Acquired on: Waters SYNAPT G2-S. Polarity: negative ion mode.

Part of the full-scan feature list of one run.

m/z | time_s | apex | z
248.990 | 497 | 1.9e4 | -
524.255 | 497 | 1.6e4 | -
262.112 | 497 | 1.3e4 | -
389.182 | 497 | 1.3e4 | -
537.236 | 497 | 1.2e4 | -
377.182 | 497 | 1.0e4 | -
353.034 | 497 | 9.8e3 | -
515.284 | 497 | 9.0e3 | -
315.160 | 497 | 8.6e3 | -
437.183 | 497 | 7.7e3 | -
499.290 | 497 | 6.9e3 | -
272.097 | 497 | 6.8e3 | -
325.130 | 497 | 5.9e3 | -
260.096 | 497 | 5.8e3 | -
310.105 | 497 | 5.0e3 | -
463.256 | 497 | 4.9e3 | -
359.135 | 497 | 4.8e3 | -
373.187 | 497 | 4.8e3 | -
313.181 | 497 | 4.5e3 | -
333.101 | 497 | 4.4e3 | -
469.245 | 497 | 4.4e3 | -
430.217 | 497 | 4.4e3 | -
260.990 | 497 | 3.6e3 | -
515.161 | 497 | 3.3e3 | -
543.246 | 498 | 3.1e4 | 1
275.165 | 498 | 2.7e4 | -
401.219 | 498 | 2.5e4 | -
431.230 | 498 | 1.6e4 | -
465.179 | 498 | 1.5e4 | 1
479.229 | 498 | 1.3e4 | -
340.095 | 498 | 1.1e4 | 1
373.097 | 498 | 1.0e4 | -
284.151 | 498 | 8.9e3 | -
361.202 | 498 | 8.3e3 | -
463.201 | 498 | 8.0e3 | -
311.113 | 498 | 7.7e3 | -
555.116 | 498 | 7.7e3 | -
625.161 | 498 | 6.8e3 | -
320.152 | 498 | 6.1e3 | -
529.140 | 498 | 6.0e3 | -
